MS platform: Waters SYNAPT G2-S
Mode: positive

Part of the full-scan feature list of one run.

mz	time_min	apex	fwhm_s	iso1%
118.086	10.30	2.5e2	13	-
355.067	10.30	1.8e2	27	-
319.122	10.30	1.5e2	9	-
305.128	10.30	1.3e2	4	-
164.091	10.31	2.8e2	17	-
149.023	10.31	2.5e2	7	-
346.308	10.31	2.0e2	43	-
376.843	10.31	1.5e2	4	-
687.204	10.31	1.3e2	9	-
751.227	10.33	3.4e2	18	-
318.902	10.33	2.6e2	20	-
275.104	10.33	1.8e2	9	-
256.080	10.33	1.5e2	16	-
206.044	10.35	4.2e2	32	-
359.239	10.35	1.5e2	7	-
195.119	10.35	1.4e2	15	-
133.086	10.35	1.3e2	7	-
162.981	10.37	2.3e2	9	-
255.103	10.37	1.4e2	8	-
181.987	10.37	1.4e2	20	-
175.132	10.37	1.4e2	21	-
125.070	10.37	1.2e2	4	-
310.131	10.37	1.2e2	9	-
375.094	10.38	3.2e2	14	-
241.945	10.38	2.2e2	30	-
302.946	10.38	2.1e2	12	-
152.070	10.38	1.5e2	26	-
687.193	10.38	1.5e2	17	-
231.065	10.38	1.2e2	9	-
210.112	10.40	2.7e2	19	-
332.883	10.40	2.0e2	5	-
376.355	10.40	1.9e2	16	-
170.093	10.40	1.8e2	23	-
184.060	10.40	1.7e2	28	-
300.148	10.40	1.6e2	8	-
182.988	10.40	1.5e2	9	-
693.178	10.40	1.2e2	22	-
208.170	10.42	3.7e2	9	-
832.247	10.42	3.6e2	6	-
388.393	10.42	1.8e2	13	-
139.122	10.42	1.6e2	14	-
256.889	10.42	1.5e2	11	-
194.154	10.43	3.1e2	41	-
259.956	10.43	2.1e2	18	-
182.080	10.43	2.1e2	22	-
136.061	10.43	2.0e2	35	-
228.088	10.45	3.5e2	20	-
459.194	10.45	2.8e2	14	-
217.104	10.45	1.9e2	25	-
761.208	10.45	1.8e2	34	-
177.958	10.45	1.6e2	10	-
279.133	10.45	1.6e2	11	-
236.149	10.45	1.5e2	11	-
400.905	10.45	1.5e2	8	-
188.033	10.45	1.5e2	18	-
186.056	10.45	1.2e2	9	-
359.121	10.47	1.9e2	8	-
299.108	10.47	1.5e2	20	-
685.198	10.49	4.4e2	13	-
294.170	10.49	2.1e2	7	-
477.693	10.49	1.7e2	7	-
199.178	10.49	1.4e2	8	-
148.087	10.49	1.3e2	7	-
169.133	10.51	4.0e2	11	-
486.503	10.51	2.9e2	7	-
317.904	10.51	1.5e2	12	-
129.102	10.51	1.4e2	10	-
165.113	10.51	1.3e2	32	-
253.155	10.55	1.6e2	7	-
181.108	10.55	1.2e2	8	-
206.046	10.57	2.8e2	8	-
762.215	10.57	1.7e2	49	-
164.092	10.58	1.4e2	6	-
165.049	10.58	1.4e2	15	-
180.986	10.60	2.9e2	17	-
150.112	10.60	1.4e2	14	-
300.152	10.60	1.4e2	20	-
162.976	10.60	1.4e2	7	-
103.006	10.60	1.4e2	5	-
301.083	10.60	1.2e2	12	-
241.271	10.62	2.8e2	21	-
170.081	10.62	2.5e2	43	-
280.095	10.63	2.5e2	16	-
515.537	10.63	2.0e2	20	-
230.248	10.63	2.0e2	12	-
258.280	10.63	2.0e2	9	-
198.984	10.63	1.8e2	8	-
255.129	10.65	2.3e2	7	-
332.886	10.65	1.7e2	4	-
210.110	10.67	2.0e2	8	-
199.180	10.69	1.4e2	8	-
242.101	10.70	1.6e2	16	-
610.181	10.72	3.6e2	22	-
761.218	10.75	3.1e2	19	-
213.240	10.75	1.4e2	35	-
187.125	10.75	1.4e2	7	-
164.090	10.78	2.2e2	12	-
182.083	10.78	2.0e2	5	-
359.119	10.78	1.3e2	5	-
314.139	10.78	1.2e2	13	-
228.089	10.80	3.3e2	13	-
315.084	10.80	1.6e2	8	-
124.036	10.80	1.3e2	8	-
611.181	10.82	2.0e2	29	-
236.940	10.82	1.5e2	20	-
376.357	10.82	1.3e2	10	-
199.180	10.83	2.2e2	7	-
436.854	10.83	2.1e2	14	-
170.091	10.83	1.8e2	11	-
354.282	10.85	3.2e2	30	-
182.971	10.85	2.5e2	17	-
376.844	10.85	2.0e2	22	-
236.148	10.85	1.8e2	7	-
180.102	10.85	1.3e2	4	-
299.107	10.85	1.2e2	10	-
242.283	10.87	1.5e2	11	-
833.230	10.89	3.9e2	12	-
118.086	10.89	1.9e2	10	-
181.986	10.89	1.4e2	7	-
212.091	10.90	2.9e2	19	-
318.904	10.90	2.8e2	12	-
206.044	10.90	2.7e2	22	-
317.905	10.90	1.6e2	7	-
332.884	10.90	1.5e2	11	-
198.074	10.90	1.3e2	12	-
631.886	10.90	1.3e2	7	-
354.862	10.92	3.2e2	34	-
309.165	10.92	2.5e2	20	-
338.876	10.94	2.3e2	15	-
280.095	10.94	2.3e2	11	-
312.978	10.94	1.6e2	17	-
275.105	10.94	1.5e2	30	-
302.946	10.94	1.3e2	7	-
392.817	10.94	1.2e2	4	-
111.092	10.95	3.9e2	6	-
187.125	10.95	2.1e2	10	-
209.153	10.95	1.4e2	7	-
338.892	10.97	1.4e2	25	-
275.024	10.99	2.7e2	14	-
175.132	10.99	2.1e2	15	-
711.205	10.99	1.6e2	11	-
413.265	10.99	1.4e2	16	-
834.226	10.99	1.2e2	6	-
284.131	11.01	1.6e2	20	-
230.140	11.01	1.6e2	15	-
210.111	11.02	2.5e2	17	-
414.880	11.02	2.4e2	17	-
170.093	11.02	1.3e2	9	-
685.200	11.05	4.0e2	32	-
833.242	11.05	3.7e2	10	-
751.229	11.05	3.2e2	18	-
171.149	11.05	3.0e2	8	-
240.985	11.05	2.1e2	10	-
198.985	11.07	2.3e2	10	-
101.020	11.07	1.8e2	14	-
262.963	11.07	1.6e2	14	-
686.198	11.09	3.9e2	24	34
486.503	11.09	3.2e2	20	35
256.887	11.09	1.8e2	22	-
759.218	11.10	3.9e2	9	-
144.032	11.10	3.8e2	4	-
255.133	11.10	3.3e2	23	-
834.241	11.10	2.5e2	11	-
179.990	11.12	4.5e2	16	-
143.018	11.12	3.5e2	11	-
219.931	11.12	2.8e2	12	-
143.969	11.15	3.3e2	24	-
241.946	11.17	4.2e2	10	-
107.831	11.19	4.1e2	10	-
109.044	11.19	3.2e2	6	-
259.956	11.19	3.1e2	10	-
149.024	11.21	3.3e2	8	-
108.776	11.22	3.3e2	5	-
110.397	11.24	4.2e2	9	-
110.554	11.26	4.3e2	6	-
110.671	11.27	3.2e2	6	-
182.973	11.29	3.8e2	10	-
108.996	11.32	4.4e2	13	-
108.845	11.34	4.5e2	12	-
270.616	11.34	4.0e2	9	-
176.220	11.34	3.8e2	6	-
110.784	11.35	4.5e2	16	-
176.312	11.35	4.1e2	12	-
111.031	11.39	4.3e2	7	-
174.094	11.41	4.5e2	10	-
110.922	11.41	4.3e2	13	-
108.969	11.41	4.0e2	9	-
109.064	11.46	4.3e2	11	-
163.977	11.46	3.0e2	14	-
107.888	11.49	4.3e2	9	-
108.125	11.51	4.2e2	7	-
115.743	11.54	4.0e2	16	-
182.809	11.56	4.4e2	7	-
108.199	11.56	4.1e2	10	-
143.969	11.56	3.6e2	28	-
182.676	11.59	3.7e2	7	-
114.055	11.59	3.2e2	6	-
115.713	11.61	3.9e2	9	-
172.956	11.64	3.4e2	7	-
108.508	11.66	4.2e2	8	-
